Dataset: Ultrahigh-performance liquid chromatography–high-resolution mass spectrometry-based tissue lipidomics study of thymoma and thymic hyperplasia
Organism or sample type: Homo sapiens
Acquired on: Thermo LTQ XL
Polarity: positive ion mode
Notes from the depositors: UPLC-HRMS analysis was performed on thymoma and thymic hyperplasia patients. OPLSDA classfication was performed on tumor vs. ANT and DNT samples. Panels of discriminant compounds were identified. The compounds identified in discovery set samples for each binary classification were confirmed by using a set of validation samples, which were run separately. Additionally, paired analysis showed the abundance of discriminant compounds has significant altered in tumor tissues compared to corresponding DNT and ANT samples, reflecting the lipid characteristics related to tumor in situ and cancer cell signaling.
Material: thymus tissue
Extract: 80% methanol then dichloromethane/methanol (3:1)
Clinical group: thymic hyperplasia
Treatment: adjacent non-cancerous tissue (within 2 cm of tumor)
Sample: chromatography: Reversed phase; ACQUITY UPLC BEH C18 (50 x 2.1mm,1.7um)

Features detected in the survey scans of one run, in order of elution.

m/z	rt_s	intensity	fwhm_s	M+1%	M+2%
719.568	252	1.4e4	17	32	-
132.102	253	1.1e5	17	-	-
462.146	255	6.2e4	9	-	-
538.519	256	6.5e4	8	26	6
138.055	257	8.9e4	21	-	-
384.366	259	1.1e4	29	-	-
118.086	260	1.1e5	5	-	-
457.435	260	2.1e4	78	-	-
198.124	260	1.2e4	8	-	-
171.149	264	7.6e4	229	-	-
670.467	264	3.6e4	8	43	6
384.335	264	1.8e4	43	37	-
698.498	264	1.7e4	12	48	-
384.337	265	2.2e4	20	31	-
900.558	266	1.7e4	16	44	-
177.034	267	1.1e5	5	4	-
386.348	267	1.2e4	8	21	-
722.680	268	1.5e4	10	48	-
838.557	269	1.6e4	15	57	16
118.086	270	1.1e5	26	-	-
544.456	270	4.9e4	7	19	-
358.368	270	3.4e4	131	-	-
778.536	272	1.2e4	12	53	-
436.341	273	2.9e4	117	-	-
854.570	274	8.1e4	8	49	10
428.365	278	3.7e4	7	-	-
132.102	279	1.1e5	20	-	-
138.055	279	8.7e4	25	-	-
431.411	279	1.8e4	69	-	-
443.395	279	1.5e4	51	25	-
876.558	280	1.9e4	15	49	16
447.382	280	1.5e4	7	16	-
332.331	280	1.4e4	25	-	-
678.506	282	4.3e4	8	38	-
508.471	284	1.9e4	7	27	-
478.461	285	1.5e4	7	25	-
396.420	287	2.3e4	11	23	-
198.121	287	1.2e4	11	-	-
814.558	288	1.4e4	13	-	-
701.533	288	1.4e4	10	54	-
723.539	288	1.1e4	8	40	-
701.586	289	1.6e4	11	39	-
788.544	292	9.4e4	8	32	7
132.102	295	1.1e5	14	-	-
242.175	295	1.1e4	30	-	-
900.559	297	5.0e4	10	42	15
103.111	299	3.3e4	144	-	-
384.336	299	2.0e4	11	30	-
767.686	299	1.7e4	29	54	-
184.170	300	1.7e4	38	-	-
698.500	301	9.7e4	6	37	7
726.529	301	2.3e4	6	45	-
128.194	301	2.0e4	4	-	-
1170.747	302	5.1e4	5	63	21
926.573	302	1.3e4	4	49	-
704.522	304	8.9e4	8	34	8
804.553	304	6.8e4	7	44	-
832.575	304	4.8e4	21	17	-
774.563	304	3.1e4	7	42	-
727.574	304	2.1e4	9	62	-
540.498	304	2.0e4	9	28	-
742.536	304	1.8e4	10	39	-
734.567	304	1.4e4	7	45	-
594.485	304	1.1e4	7	40	-
379.354	305	4.4e4	5	14	-
764.558	305	4.4e4	8	46	9
675.675	305	3.2e4	17	46	-
672.540	305	2.8e4	6	33	-
384.356	305	2.5e4	65	27	11
412.378	305	2.4e4	65	31	-
384.335	305	1.8e4	20	-	-
728.521	305	1.5e4	10	35	-
826.593	305	1.1e4	14	-	-
808.511	306	3.1e4	11	51	-
694.522	306	1.5e4	6	-	-
355.368	306	2.6e4	14	20	-
356.352	306	1.6e4	19	-	-
793.557	306	1.2e4	12	-	-
250.956	307	7.0e4	9	-	-
259.966	307	2.6e4	8	-	-
834.526	307	1.6e4	12	41	-
160.181	307	1.2e4	6	-	-
170.066	308	5.3e4	236	-	-
434.323	308	2.4e4	11	30	-
223.149	308	1.9e4	6	-	-
265.008	308	1.5e4	11	-	-
102.033	308	1.3e4	6	-	-
274.018	308	1.2e4	9	-	-
283.019	308	1.1e4	11	-	-
478.461	309	3.8e4	7	27	-
231.971	309	2.4e4	7	-	-
428.388	309	2.4e4	10	-	-
386.377	309	2.2e4	6	24	-
746.511	309	1.9e4	11	50	-
438.346	309	1.4e4	6	-	-
189.097	309	1.4e4	11	-	-
384.365	309	1.1e4	16	-	-
788.523	310	9.9e4	10	46	11
105.042	310	9.7e4	8	-	-
422.761	310	2.1e4	6	31	-
